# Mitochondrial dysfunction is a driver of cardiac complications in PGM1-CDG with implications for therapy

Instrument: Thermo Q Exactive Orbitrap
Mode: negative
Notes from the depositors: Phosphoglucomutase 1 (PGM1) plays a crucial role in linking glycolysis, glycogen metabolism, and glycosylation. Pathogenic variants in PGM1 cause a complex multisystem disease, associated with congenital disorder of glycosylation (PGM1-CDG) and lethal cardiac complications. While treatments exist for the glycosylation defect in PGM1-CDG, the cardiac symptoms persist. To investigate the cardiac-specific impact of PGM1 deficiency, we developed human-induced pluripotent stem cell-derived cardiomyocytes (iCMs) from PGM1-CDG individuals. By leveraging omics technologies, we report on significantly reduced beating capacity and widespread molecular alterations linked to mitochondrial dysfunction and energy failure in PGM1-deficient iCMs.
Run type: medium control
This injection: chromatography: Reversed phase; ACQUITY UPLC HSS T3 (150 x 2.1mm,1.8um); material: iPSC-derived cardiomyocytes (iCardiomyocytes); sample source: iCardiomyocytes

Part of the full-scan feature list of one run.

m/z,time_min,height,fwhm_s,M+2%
206.968,9.54,1.9e6,42,-
117.929,9.55,5.5e6,31,-
121.030,9.55,4.6e6,39,-
103.040,9.56,1.3e7,2,-
158.939,9.56,6.0e5,106,-
155.002,9.57,1.2e7,21,-
78.919,9.57,4.0e5,15,-
114.934,9.58,2.5e6,138,-
144.967,9.58,6.6e5,40,-
80.917,9.58,4.8e5,15,-
75.009,9.59,3.3e6,149,-
239.871,9.59,6.6e5,53,-
155.002,9.60,1.2e7,3,-
237.871,9.60,9.9e5,101,-
305.022,9.60,6.3e5,48,-
262.970,9.60,4.1e5,50,-
234.872,9.61,9.0e5,53,-
194.906,9.62,3.7e5,44,-
134.047,9.64,7.5e5,189,-
117.929,9.65,5.7e6,3,-
171.028,9.65,6.0e5,54,-
155.002,9.66,1.2e7,45,-
122.025,9.67,4.6e6,37,-
118.927,9.67,1.4e6,127,-
223.020,9.68,3.2e6,156,-
198.905,9.68,6.5e5,156,-
283.028,9.68,3.8e5,48,-
174.114,9.69,1.2e6,286,-
238.870,9.69,1.1e6,100,-
157.012,9.69,6.3e5,43,-
236.870,9.69,5.9e5,52,-
154.996,9.69,5.4e5,128,-
345.275,9.69,4.6e5,41,-
220.899,9.69,3.7e5,154,-
401.130,9.70,8.1e5,119,-
346.295,9.71,7.5e5,83,-
130.944,9.72,1.1e7,35,-
127.001,9.72,3.1e6,148,-
201.904,9.72,7.6e5,147,-
222.999,9.72,7.2e5,24,-
92.975,9.72,4.3e5,124,-
204.904,9.73,1.1e6,150,-
216.854,9.73,6.2e5,95,-
199.022,9.73,4.1e5,37,-
122.033,9.73,3.7e5,217,-
300.127,9.75,2.3e6,47,-
169.062,9.75,5.7e5,175,-
105.019,9.75,5.6e5,69,-
139.038,9.75,4.5e5,34,-
177.040,9.76,4.0e5,142,-
242.872,9.80,6.3e5,95,-
72.993,9.81,1.1e6,173,-
122.025,9.82,4.8e6,205,-
121.030,9.82,4.8e6,42,-
171.030,9.82,2.2e6,92,-
119.035,9.85,6.0e6,5,-
316.121,9.85,4.9e5,99,-
127.015,9.85,4.6e5,157,-
267.046,9.87,4.7e5,27,-
181.947,9.96,1.5e6,22,-
146.966,9.99,4.5e6,12,-
159.965,9.99,7.7e5,20,-
119.947,9.99,4.1e5,23,-
130.944,10.09,1.1e7,7,-
119.035,10.09,5.8e6,41,-
133.992,10.10,1.3e6,16,-
188.018,10.13,1.4e6,24,-
376.208,10.14,4.2e5,19,-
237.950,10.15,8.0e5,21,-
326.192,10.16,1.9e6,17,-
200.859,10.16,4.4e5,52,-
146.966,10.17,5.8e6,5,-
162.914,10.17,9.0e5,19,-
159.919,10.17,4.4e5,19,-
161.914,10.18,8.3e6,20,-
171.986,10.18,4.9e6,22,-
143.991,10.18,4.8e6,23,-
124.984,10.18,2.3e6,17,-
130.944,10.23,1.1e7,5,-
99.926,10.34,2.8e6,404,-
179.056,10.34,8.0e5,154,-
306.076,10.35,4.8e5,66,-
145.062,10.38,2.3e6,169,-
156.999,10.38,4.8e5,64,-
104.043,10.40,1.4e6,86,-
194.095,10.40,1.1e6,28,-
155.002,10.41,1.2e7,10,-
206.906,10.41,4.6e5,141,-
139.038,10.42,5.6e5,52,-
156.001,10.43,6.3e5,186,-
199.028,10.43,4.0e5,47,-
185.043,10.44,5.4e6,90,-
158.893,10.44,8.1e5,80,-
118.030,10.44,7.6e5,822,-
368.153,10.44,4.7e5,96,-
121.030,10.45,4.4e6,61,-
159.894,10.45,1.4e6,234,-
174.020,10.45,3.9e5,253,-
162.020,10.46,7.2e5,222,-
130.051,10.46,5.1e5,169,-
200.904,10.46,4.3e5,150,-
119.025,10.46,4.0e5,145,-
100.934,10.48,7.1e6,89,-
143.021,10.48,4.2e5,164,-
164.896,10.51,8.3e5,241,-
160.893,10.54,1.5e6,243,-
111.020,10.56,5.5e5,198,-
134.025,10.56,4.1e5,280,-
155.002,10.57,1.1e7,16,-
119.035,10.62,6.3e6,5,-
136.040,10.62,8.4e5,425,-
203.904,10.63,4.3e5,147,-
202.903,10.65,7.4e5,158,-
170.015,10.65,6.3e5,63,-
156.895,10.66,1.2e6,234,-
96.970,10.68,1.3e7,3,-
161.894,10.72,9.0e5,231,-
158.893,10.72,7.8e5,9,-
100.934,10.73,6.5e6,4,-
147.020,10.73,9.7e5,300,-
201.958,10.74,4.0e5,200,-
169.012,10.81,1.2e7,70,-
100.934,10.81,7.0e6,12,-
162.894,10.81,2.2e6,245,-
213.038,10.81,1.7e6,55,-
251.015,10.81,1.3e6,63,-
119.035,10.81,5.6e6,12,-
279.009,10.85,4.5e5,51,-
119.035,10.92,6.3e6,8,-
295.042,10.93,3.1e6,17,8
130.944,10.95,1.4e7,10,-
158.893,10.95,8.5e5,8,-
173.910,10.95,5.2e5,261,-
161.046,10.95,4.6e5,85,-
158.893,11.01,6.2e5,3,-
96.970,11.02,1.1e7,7,-
332.199,11.07,4.6e5,67,-
130.944,11.08,1.1e7,2,-
158.893,11.08,6.5e5,3,-
96.970,11.10,9.4e6,3,-
100.934,11.10,6.5e6,2,-
182.997,11.11,9.0e5,62,-
246.134,11.11,5.0e5,92,-
119.035,11.12,5.0e6,14,-
100.934,11.13,6.7e6,3,-
197.007,11.14,4.5e6,53,-
158.893,11.15,6.3e5,4,-
158.893,11.19,6.9e5,2,-
100.934,11.20,6.4e6,7,-
130.944,11.21,1.3e7,8,-
155.002,11.27,9.4e6,2,-
176.909,11.29,8.5e5,257,-
155.002,11.31,9.6e6,3,-
100.934,11.31,6.5e6,6,-
158.893,11.32,6.5e5,5,-
168.067,11.32,6.3e5,316,-
170.911,11.32,4.8e5,228,-
352.157,11.33,5.6e6,169,3
390.231,11.33,7.8e5,64,-
230.176,11.33,7.3e5,127,-
174.908,11.34,5.4e5,281,-
158.893,11.35,6.3e5,5,-
101.024,11.37,8.9e6,66,-
119.035,11.43,5.6e6,19,-
100.934,11.46,6.6e6,9,-
101.024,11.50,1.2e7,3,-
87.045,11.52,1.3e7,3,-
121.030,11.53,3.9e6,29,-
158.893,11.56,6.5e5,105,-
155.002,11.57,9.5e6,8,-
158.119,11.57,6.1e6,219,-
116.921,11.57,3.9e6,26,-
204.088,11.57,2.2e6,35,-
133.051,11.57,1.4e6,87,-
100.934,11.58,6.8e6,6,-
234.135,11.58,2.1e6,141,-
232.979,11.60,6.5e5,234,-
155.002,11.69,9.4e6,8,-
100.934,11.69,7.1e6,4,-
132.924,11.69,4.5e6,173,-
116.921,11.69,4.0e6,30,-
156.067,11.69,2.0e6,42,-
113.926,11.69,1.9e6,420,-
166.087,11.69,4.4e5,89,-
153.019,11.70,8.3e5,30,-
173.957,11.76,3.6e5,227,-
155.002,11.82,8.7e6,3,-
155.002,11.86,8.6e6,6,-
119.035,11.89,5.5e6,22,-
211.022,11.92,6.2e5,51,-
184.061,11.93,6.0e5,69,-
100.934,11.96,6.3e6,7,-
155.002,11.98,8.4e6,12,-
130.944,11.99,1.3e7,9,-
200.166,11.99,1.7e6,107,-
233.103,11.99,5.5e5,71,-
103.040,12.01,1.0e7,3,-
100.934,12.02,6.2e6,3,-
103.040,12.07,1.1e7,9,-
119.035,12.13,4.2e6,4,-
100.934,12.15,6.9e6,8,-
171.066,12.15,1.3e6,43,-
117.056,12.16,3.9e6,137,-
219.107,12.24,5.8e5,23,-
145.051,12.26,1.7e6,59,-
141.056,12.26,9.3e5,51,-
218.103,12.27,5.7e6,23,-
227.041,12.27,8.0e5,113,-
172.098,12.34,4.5e6,120,-
132.923,12.34,4.2e6,13,-
116.921,12.34,3.9e6,20,-
114.092,12.34,3.2e6,67,-
353.161,12.34,6.9e5,87,-
218.140,12.35,1.0e7,208,-
155.002,12.35,7.8e6,12,-
141.056,12.35,9.5e5,5,-
99.045,12.36,3.6e6,34,-
141.056,12.38,8.0e5,3,-
202.072,12.43,7.0e5,45,-
141.056,12.45,9.8e5,5,-
187.061,12.46,6.6e5,105,-
130.944,12.48,1.3e7,8,-
119.035,12.48,4.3e6,11,-
183.027,12.49,3.6e6,60,-
147.066,12.49,2.9e6,65,-
122.061,12.49,6.4e5,297,-
101.024,12.51,1.3e6,3,-
116.921,12.58,3.3e6,5,-
147.030,12.58,6.7e5,28,-
130.944,12.59,1.3e7,10,-
155.002,12.59,7.6e6,9,-
119.035,12.61,4.0e6,5,-
188.093,12.70,1.3e6,56,-
189.077,12.72,6.9e5,65,-
119.035,12.74,4.4e6,5,-
121.030,12.75,3.3e6,32,-
155.002,12.76,7.9e6,9,-
113.024,12.76,5.9e5,179,-
100.934,12.80,6.2e6,6,-
119.035,12.80,4.0e6,12,-
157.051,12.81,4.6e5,102,-
155.002,12.88,7.9e6,7,-
144.067,12.89,1.3e6,35,-
130.944,12.91,1.2e7,3,-
181.072,12.94,3.7e5,270,-
89.049,12.96,7.3e5,44,-
101.024,12.98,9.6e6,5,-
119.035,12.99,4.5e6,13,-
94.981,12.99,3.0e6,178,-
214.108,12.99,4.0e5,224,-
169.048,13.02,4.1e6,50,-
169.017,13.02,1.4e6,267,-
159.066,13.02,7.2e5,119,-
186.077,13.02,6.4e5,146,-
117.019,13.03,7.1e6,21,-
246.171,13.03,5.5e5,73,-
130.944,13.05,1.1e7,3,-
101.024,13.06,8.6e6,46,-
103.004,13.06,1.6e6,21,-
155.002,13.07,7.8e6,7,-
156.103,13.07,3.7e6,154,-
158.082,13.08,2.3e6,30,-
153.056,13.08,3.6e5,34,-
117.019,13.10,8.5e6,4,-
173.101,13.10,3.8e5,117,-
183.033,13.12,4.2e5,46,-
112.986,13.15,8.4e6,10,-
133.014,13.16,4.6e6,16,-
117.019,13.16,1.0e7,5,-
147.030,13.19,2.7e6,17,-
112.986,13.20,1.2e7,11,-
87.047,13.22,1.1e6,12,-
155.002,13.25,8.0e6,10,-
127.040,13.25,1.3e6,80,-
171.030,13.25,4.1e5,13,-
158.893,13.29,4.2e5,4,-
87.009,13.30,8.5e6,2,-
119.035,13.30,4.7e6,16,-
94.981,13.30,3.3e6,38,-
121.030,13.30,3.2e6,38,-
150.056,13.30,9.4e5,135,-
94.030,13.31,2.3e6,435,-
133.014,13.34,1.0e7,13,-
130.944,13.35,1.0e7,3,-
155.002,13.36,7.3e6,5,-
115.040,13.41,6.9e6,16,-
108.996,13.43,1.5e6,190,-
244.155,13.43,5.0e5,140,-
154.087,13.44,4.0e6,73,-
199.022,13.44,5.0e5,19,-
115.040,13.47,8.6e6,4,-
147.030,13.47,7.6e6,13,-
214.181,13.56,5.3e6,41,-
172.958,13.56,3.7e6,239,-
116.921,13.56,3.3e6,23,-
115.004,13.56,2.2e6,9,-
212.911,13.56,1.2e6,18,-
186.974,13.56,8.4e5,193,-
154.947,13.56,5.7e5,232,-
258.207,13.56,5.6e5,41,-
194.989,13.56,4.5e5,16,-
171.030,13.56,3.8e5,25,-
130.944,13.59,1.1e7,14,-
112.986,13.60,1.3e7,10,-
119.035,13.62,4.2e6,10,-
274.166,13.63,8.1e5,89,-
87.009,13.65,8.1e6,14,-
145.087,13.65,2.7e6,27,-
125.024,13.66,3.9e5,23,-
163.025,13.68,5.7e5,9,-
129.019,13.72,6.6e6,9,-
119.035,13.73,4.1e6,8,-
143.071,13.76,2.2e6,72,-
131.035,13.76,1.9e6,16,-
181.010,13.76,5.6e5,162,-
197.043,13.77,3.2e6,8,-
148.033,13.77,3.2e6,7,-
116.043,13.77,2.7e6,8,-
130.944,13.79,9.0e6,3,-
87.045,13.80,2.1e6,3,-
228.197,13.80,6.4e5,37,-
147.027,13.80,4.4e5,8,-
155.002,13.81,6.6e6,16,-
112.986,13.81,4.5e6,8,-
121.030,13.81,3.0e6,24,-
130.944,13.82,9.7e6,14,-
158.119,13.82,4.6e6,24,-
214.181,13.82,4.1e6,24,-
156.103,13.82,3.1e6,38,-
116.921,13.82,2.7e6,24,-
85.030,13.82,8.6e5,245,-
191.093,13.83,4.4e5,50,-
87.009,13.86,7.6e6,25,-
179.035,13.89,5.9e5,31,-
96.970,13.90,2.9e6,24,-
119.035,13.91,4.2e6,8,-
94.981,13.91,2.6e6,54,-
131.035,13.91,2.3e6,27,-
215.017,13.91,1.1e6,25,-
71.014,13.91,5.0e5,35,-
236.999,13.91,4.2e5,25,-
115.004,13.93,9.0e6,17,1
103.040,13.93,5.5e6,24,-
100.934,13.93,4.8e6,24,-
169.012,13.93,2.8e6,20,-
163.025,13.93,1.0e6,29,-
87.047,13.93,4.3e5,26,-
129.019,13.94,1.3e7,6,-
229.033,13.94,9.5e5,23,-
232.939,13.97,9.1e5,27,-
130.023,13.97,7.3e5,24,-
251.015,13.99,4.9e5,28,-
145.014,14.02,1.2e7,5,-
161.082,14.02,7.9e5,60,-
129.092,14.03,8.8e5,56,-
246.955,14.04,5.2e5,22,-
119.035,14.08,4.2e6,17,-
174.041,14.08,5.0e5,16,-
101.024,14.09,8.8e6,18,-
155.002,14.10,5.6e6,8,-
161.046,14.10,2.3e6,31,-
133.017,14.10,4.4e5,11,-
197.043,14.11,4.9e6,13,-
182.082,14.11,4.1e5,184,-
279.046,14.11,3.8e5,21,-
101.024,14.12,1.1e7,2,-
133.012,14.13,5.2e5,3,-
253.069,14.16,7.2e5,15,-
258.134,14.17,3.7e5,79,-
211.028,14.17,3.6e5,20,-
283.043,14.18,9.1e5,17,-
117.044,14.18,6.0e5,18,-
188.056,14.19,6.4e6,8,-
166.996,14.19,5.5e6,7,-
146.018,14.19,3.5e6,6,-
127.077,14.19,2.3e6,38,-
145.051,14.19,2.1e6,13,-
198.046,14.19,3.7e5,20,-
141.015,14.21,7.2e5,5,-
130.087,14.26,5.4e5,60,-
158.119,14.27,4.2e6,14,-
147.020,14.27,7.8e5,45,-
254.103,14.28,9.6e5,16,-
318.155,14.29,3.6e5,28,-
142.051,14.30,4.3e5,268,-
134.895,14.30,3.8e5,73,-
189.077,14.31,6.0e5,48,-
166.996,14.32,7.7e6,14,-
244.939,14.32,4.3e6,17,4
200.950,14.32,1.6e6,22,-
149.009,14.32,8.1e5,35,-
355.947,14.32,5.2e5,22,-
245.939,14.32,4.9e5,26,-
119.035,14.33,4.4e6,14,-
313.017,14.33,1.4e6,10,-
248.999,14.33,8.2e5,23,-
227.017,14.35,1.0e6,23,-
168.000,14.38,3.9e5,21,-
121.030,14.40,2.8e6,14,-
87.009,14.42,6.6e6,14,-
